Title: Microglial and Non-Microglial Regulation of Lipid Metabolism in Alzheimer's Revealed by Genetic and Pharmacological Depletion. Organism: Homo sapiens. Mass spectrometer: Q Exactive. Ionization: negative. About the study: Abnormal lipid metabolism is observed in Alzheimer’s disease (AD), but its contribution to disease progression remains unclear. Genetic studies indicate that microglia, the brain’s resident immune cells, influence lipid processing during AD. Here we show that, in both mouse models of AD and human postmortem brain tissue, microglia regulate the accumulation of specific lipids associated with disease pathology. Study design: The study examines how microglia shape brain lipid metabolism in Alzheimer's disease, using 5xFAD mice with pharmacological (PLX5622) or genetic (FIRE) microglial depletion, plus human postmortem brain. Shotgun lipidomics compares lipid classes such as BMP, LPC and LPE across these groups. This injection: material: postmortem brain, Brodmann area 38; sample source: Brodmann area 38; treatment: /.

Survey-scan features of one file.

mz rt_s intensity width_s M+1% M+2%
630.372 52 3.9e4 13 - -
709.364 52 3.7e4 8 - -
818.575 52 3.6e4 10 - -
938.825 52 3.2e4 7 - -
782.528 52 3.2e4 8 - -
563.330 52 3.1e4 4 - -
843.587 52 2.9e4 9 - -
821.546 52 2.9e4 8 - -
559.468 52 2.8e4 3 - -
585.483 52 2.7e4 4 - -
608.279 52 2.7e4 4 - -
834.575 52 2.6e4 10 - -
968.935 52 2.6e4 10 - -
914.495 52 2.5e4 14 - -
918.534 52 2.5e4 14 - -
714.392 52 2.5e4 6 - -
596.466 52 2.4e4 4 - -
886.500 52 2.4e4 15 - -
574.309 52 2.4e4 14 - -
948.473 52 2.3e4 8 - -
607.883 52 2.3e4 6 - -
674.398 52 1.9e4 4 - -
878.490 52 1.1e4 4 - -
700.494 52 2.6e4 10 - -
745.551 52 1.8e4 2 - -
842.541 52 1.3e4 3 - -
752.004 53 5.8e4 4 - -
792.548 53 5.5e4 16 - -
740.507 53 3.6e4 5 - -
599.523 53 3.6e4 5 - -
722.507 53 3.6e4 12 - -
699.974 53 3.0e4 6 - -
757.239 53 2.9e4 10 - -
577.250 53 2.6e4 8 - -
651.382 53 2.5e4 14 - -
826.933 53 2.4e4 8 - -
728.554 53 2.3e4 12 - -
752.508 53 2.1e4 4 - -
575.249 53 1.8e4 6 - -
751.521 54 3.0e4 8 - -
770.421 54 2.3e4 6 - -
823.560 55 3.0e4 13 - -
864.495 55 2.6e4 5 - -
721.515 55 2.4e4 7 - -
993.535 55 2.3e4 5 - -
726.365 55 2.3e4 17 - -
645.444 55 2.2e4 13 - -
721.496 55 2.0e4 10 - -
770.499 55 1.6e4 3 - -
752.543 55 1.4e4 4 - -
722.966 55 2.9e4 7 - -
671.460 55 2.4e4 7 - -
843.531 55 2.1e4 4 - -
870.938 56 2.7e4 17 - -
734.966 56 2.1e4 6 - -
777.558 57 6.0e4 8 - -
996.555 57 5.8e4 3 - -
980.560 57 5.7e4 9 - -
786.559 57 5.0e4 8 - -
834.480 57 5.0e4 5 - -
917.531 57 4.8e4 8 - -
760.981 57 4.7e4 9 - -
607.380 57 4.7e4 7 - -
643.549 57 4.6e4 6 - -
915.634 57 4.6e4 5 - -
587.498 57 4.5e4 7 - -
617.365 57 4.4e4 8 - -
957.781 57 4.3e4 3 52 -
580.269 57 4.3e4 7 - -
795.566 57 4.2e4 13 - -
723.257 57 4.1e4 6 - -
793.550 57 4.1e4 3 - -
930.491 57 4.1e4 6 - -
892.637 57 4.0e4 8 - -
678.459 57 3.9e4 5 - -
918.656 57 3.8e4 5 - -
882.504 57 3.8e4 9 - -
871.563 57 3.7e4 9 - -
683.588 57 3.5e4 3 - -
593.404 57 3.5e4 10 - -
795.529 57 3.2e4 9 - -
700.494 57 3.2e4 3 - -
792.524 57 3.1e4 5 - -
929.540 57 3.0e4 15 - -
582.277 57 3.0e4 10 - -
688.292 57 2.8e4 8 - -
593.124 57 2.7e4 7 - -
629.540 57 2.7e4 6 - -
907.526 57 2.7e4 6 - -
572.476 57 2.7e4 13 - -
805.551 57 2.7e4 10 - -
802.511 57 2.6e4 9 - -
901.619 57 2.6e4 11 - -
899.503 57 2.6e4 14 - -
558.195 57 2.6e4 3 - -
645.336 57 2.6e4 4 - -
844.599 57 2.5e4 12 - -
991.519 57 2.5e4 9 - -
743.537 57 2.5e4 3 - -
870.544 57 2.5e4 7 - -
793.495 57 2.4e4 10 - -
792.510 57 2.3e4 8 - -
585.483 57 2.3e4 8 - -
773.546 57 2.2e4 7 - -
592.306 57 2.2e4 12 - -
818.481 57 2.2e4 4 - -
759.494 57 2.1e4 12 - -
674.398 57 2.1e4 6 - -
894.617 57 2.1e4 12 - -
700.478 57 2.0e4 8 - -
698.464 57 2.0e4 3 - -
768.540 57 1.9e4 3 - -
736.292 57 1.9e4 10 - -
596.264 57 1.9e4 6 - -
589.180 58 6.0e4 14 - -
779.572 58 6.0e4 10 - -
602.314 58 5.7e4 13 36 -
942.800 58 5.5e4 3 - -
865.569 58 5.3e4 3 - -
921.645 58 4.9e4 13 - -
560.243 58 4.4e4 12 - -
782.490 58 3.2e4 14 - -
634.367 58 2.7e4 9 - -
564.530 58 2.5e4 3 - -
845.639 58 2.5e4 7 - -
827.450 58 2.2e4 10 - -
605.281 58 2.1e4 6 - -
732.475 58 2.1e4 9 - -
578.341 58 2.0e4 3 - -
721.332 58 1.9e4 6 - -
847.525 59 3.6e4 4 - -
749.933 59 2.7e4 8 - -
752.550 59 1.9e4 4 - -
665.489 59 1.6e4 4 - -
575.165 59 2.3e4 16 - -
562.259 60 3.6e4 9 - -
831.530 60 2.1e4 3 - -
841.495 60 1.8e4 10 - -
770.498 60 1.4e4 11 - -
629.369 61 5.5e4 12 - -
859.521 61 4.8e4 5 - -
595.883 61 2.8e4 5 - -
567.530 61 2.8e4 14 - -
821.546 61 2.4e4 4 - -
722.966 61 1.8e4 5 - -
714.392 61 1.6e4 3 - -
834.480 61 3.0e4 4 - -
678.458 61 2.8e4 4 - -
992.915 61 2.7e4 4 - -
812.573 61 2.0e4 9 - -
583.468 61 1.6e4 6 - -
553.087 61 1.6e4 7 - -
691.314 62 2.2e4 6 - -
603.123 62 1.9e4 8 - -
915.580 62 1.9e4 6 - -
932.468 62 1.7e4 4 - -
729.010 62 1.2e4 4 - -
576.282 63 3.9e4 2 - -
634.331 63 2.8e4 10 - -
618.875 63 2.7e4 13 - -
699.974 63 2.6e4 8 - -
569.266 63 2.1e4 4 - -
665.502 63 1.7e4 4 - -
839.590 63 1.1e4 3 - -
786.558 64 2.9e4 4 - -
918.534 65 2.3e4 21 - -
607.883 65 2.1e4 6 - -
643.428 65 1.6e4 7 - -
871.563 65 1.1e4 3 - -
863.650 65 1.5e4 5 - -
620.351 65 1.4e4 4 - -
919.666 65 1.0e4 3 - -
557.315 65 8.8e3 3 - -
933.526 66 1.5e4 7 - -
881.493 66 1.1e4 6 - -
581.868 66 1.6e4 5 - -
792.547 67 3.8e4 6 - -
660.547 67 2.9e4 5 - -
792.510 67 1.9e4 4 - -
629.541 67 1.8e4 3 - -
975.525 67 1.7e4 4 - -
902.536 67 1.7e4 6 - -
889.555 67 1.7e4 7 - -
770.421 67 1.7e4 6 - -
800.516 67 1.6e4 5 - -
658.438 67 1.6e4 5 - -
572.293 67 1.5e4 3 - -
707.495 67 1.4e4 5 - -
869.547 67 2.0e4 4 - -
805.534 67 1.8e4 4 - -
818.480 67 1.7e4 5 - -
930.626 67 1.6e4 5 - -
671.460 67 1.6e4 4 - -
752.507 67 1.4e4 7 - -
767.513 67 1.4e4 9 - -
657.480 67 1.3e4 5 - -
614.377 67 1.3e4 4 - -
912.515 67 1.2e4 6 - -
854.511 67 1.2e4 6 - -
827.512 68 1.8e4 12 - -
603.267 68 1.3e4 5 - -
678.398 71 2.4e4 4 - -
857.459 71 1.8e4 5 - -
552.268 71 1.6e4 4 - -
978.544 71 1.6e4 6 - -
563.499 71 1.5e4 6 - -
618.875 72 2.0e4 4 - -
588.274 73 6.0e4 3 - -
599.495 73 6.0e4 3 - -
976.775 73 5.9e4 5 - -
822.572 73 5.6e4 5 35 -
970.930 73 5.5e4 3 - -
763.503 73 5.5e4 5 - -
747.974 73 5.4e4 4 - -
786.559 73 5.0e4 3 - -
593.868 73 4.8e4 9 - -
803.556 73 4.7e4 5 - -
564.531 73 4.3e4 3 - -
957.781 73 4.2e4 5 - -
915.634 73 4.1e4 3 - -
806.563 73 4.1e4 3 - -
865.568 73 4.0e4 11 - -
752.003 73 4.0e4 4 - -
578.269 73 4.0e4 3 - -
602.340 73 3.9e4 5 - -
678.398 73 3.9e4 9 - -
846.542 73 3.7e4 5 - -
691.521 73 3.7e4 3 - -
772.521 73 3.7e4 4 - -
803.536 73 3.6e4 3 - -
870.542 73 3.6e4 3 - -
901.536 73 3.5e4 4 - -
617.366 73 3.5e4 3 - -
992.916 73 3.5e4 6 - -
782.528 73 3.3e4 12 - -
843.587 73 3.3e4 2 - -
834.563 73 3.3e4 20 - -
567.530 73 3.2e4 7 - -
877.620 73 3.1e4 4 - -
664.341 73 3.1e4 9 - -
779.535 73 3.1e4 5 - -
918.660 73 2.9e4 4 - -
722.464 73 2.8e4 4 113 -
752.554 73 2.8e4 5 - -
864.495 73 2.7e4 4 - -
792.523 73 2.6e4 4 - -
575.164 73 2.6e4 3 - -
827.450 73 2.4e4 3 - -
572.476 73 2.4e4 5 - -
792.381 73 2.4e4 7 - -
658.439 73 2.3e4 7 - -
556.299 73 2.3e4 6 - -
592.306 73 2.3e4 5 - -
886.499 73 2.2e4 6 - -
817.495 73 2.2e4 3 - -
812.574 73 2.2e4 6 - -
915.580 73 2.1e4 3 - -
856.502 73 2.1e4 12 - -
854.575 73 2.0e4 3 - -
691.314 73 2.0e4 2 - -
577.250 73 1.9e4 9 - -
805.551 73 1.9e4 4 - -
831.530 73 1.9e4 7 - -
674.398 73 1.9e4 2 - -
770.421 73 1.8e4 3 - -
743.224 73 1.8e4 5 - -
816.525 73 5.6e4 3 - -
769.528 73 4.8e4 11 - -
766.509 73 4.5e4 3 - -
797.542 73 4.5e4 3 - -
759.511 73 4.1e4 3 - -
594.875 73 4.0e4 5 - -
760.980 73 3.5e4 3 - -
810.553 73 3.5e4 3 - -
600.489 73 3.1e4 4 - -
840.525 73 3.0e4 13 - -
796.506 73 2.8e4 3 - -
718.459 73 2.2e4 6 - -
599.523 73 1.9e4 5 - -
720.512 74 5.0e4 3 - -
862.646 74 4.1e4 3 49 -
722.508 74 3.9e4 13 - -
709.364 74 3.9e4 12 - -
736.434 74 3.6e4 3 - -
848.500 74 3.4e4 3 78 -
907.526 74 2.9e4 5 - -
607.356 74 2.9e4 5 - -
802.512 74 2.9e4 3 - -
634.331 74 2.7e4 3 - -
652.057 74 2.6e4 6 - -
723.450 74 2.5e4 7 - -
932.467 74 1.9e4 7 - -
739.375 74 1.9e4 4 - -
603.267 74 1.9e4 4 - -
684.581 74 1.7e4 3 - -
786.559 76 2.5e4 4 - -
740.506 77 3.2e4 5 - -
671.460 77 1.8e4 5 - -
792.509 77 1.8e4 8 - -
604.860 77 1.8e4 5 - -
698.464 77 1.8e4 5 - -
875.604 77 1.7e4 8 - -
578.296 77 1.5e4 4 - -
827.450 77 1.5e4 3 - -
627.554 77 1.3e4 3 - -
617.867 78 2.4e4 4 - -
699.973 78 2.3e4 4 - -
728.505 78 2.2e4 7 - -
795.529 78 1.9e4 11 - -
618.875 78 1.6e4 5 - -
605.868 78 4.7e4 7 - -
792.546 78 4.6e4 5 - -
650.397 78 4.3e4 8 - -
780.524 78 4.1e4 19 - -
558.061 78 4.1e4 5 - -
607.381 78 3.9e4 6 - -
781.528 78 3.8e4 3 - -
580.358 78 3.4e4 8 - -
714.996 78 3.4e4 8 - -
576.442 78 3.3e4 4 - -
762.514 78 3.3e4 7 - -
683.588 78 3.1e4 3 - -
585.483 78 2.5e4 5 - -
645.336 78 2.3e4 10 - -
749.933 78 2.3e4 7 - -
823.559 78 2.2e4 7 - -
871.563 78 2.1e4 9 - -
714.392 78 2.0e4 18 - -
812.573 78 2.0e4 5 - -
726.940 78 1.9e4 5 - -
777.520 78 1.9e4 3 - -
583.467 78 1.9e4 4 - -
793.496 78 1.9e4 13 - -
978.543 78 1.8e4 6 - -
787.848 78 1.7e4 6 - -
572.293 78 1.6e4 4 - -
844.599 79 1.7e4 5 - -
892.923 79 1.5e4 4 - -
673.387 81 1.4e4 7 - -
942.919 81 1.4e4 4 - -
844.635 82 5.3e4 3 - -
746.506 82 5.2e4 3 - -
744.548 82 4.9e4 2 - -
713.304 82 4.6e4 2 - -
892.636 82 4.5e4 4 - -
934.657 82 4.5e4 3 47 -
798.529 82 4.3e4 7 - -
560.243 82 4.0e4 7 - -
874.600 82 3.9e4 3 - -
830.527 82 3.9e4 3 - -
949.520 82 3.8e4 7 - -
956.559 82 3.7e4 7 - -
564.530 82 3.6e4 7 - -
803.535 82 3.3e4 4 - -
860.630 82 3.2e4 3 - -
716.517 82 3.1e4 5 - -
560.330 82 2.8e4 7 - -
785.509 82 2.6e4 13 - -
552.268 82 2.5e4 3 - -
894.617 82 2.4e4 2 - -
581.509 82 2.3e4 3 - -
599.523 82 2.2e4 4 - -
570.212 82 2.2e4 6 - -
773.546 82 2.2e4 7 - -
869.546 82 2.2e4 4 - -
562.515 82 2.2e4 7 - -
849.504 82 2.0e4 3 - -
616.357 82 1.9e4 8 - -
643.428 82 1.8e4 8 - -
842.584 82 5.9e4 3 - -
715.320 82 5.8e4 7 - -
974.822 82 5.3e4 3 - -
618.372 82 5.3e4 3 - -
565.278 82 4.7e4 7 - -
982.834 82 4.4e4 4 - -
918.826 82 4.2e4 3 - -
620.915 82 4.0e4 4 - -
746.481 82 4.0e4 8 - -
973.828 82 3.9e4 3 - -
686.851 82 3.8e4 5 - -
996.555 82 3.8e4 5 - -
796.506 82 3.3e4 3 - -
728.554 82 3.3e4 4 - -
988.835 82 3.3e4 9 - -
905.510 82 3.3e4 5 - -
678.459 82 3.2e4 14 - -
643.548 82 3.1e4 3 - -
902.595 82 3.0e4 3 - -
767.558 82 2.6e4 4 - -
991.519 82 2.6e4 12 - -
683.495 82 2.4e4 8 - -
792.523 82 2.4e4 7 - -
645.444 82 1.9e4 9 - -
853.838 82 1.7e4 4 - -
607.883 82 1.7e4 4 - -
608.280 82 1.2e4 4 - -
572.293 82 1.2e4 8 - -
779.536 83 1.8e4 6 - -
776.502 84 1.2e4 4 - -
582.374 85 2.2e4 4 - -
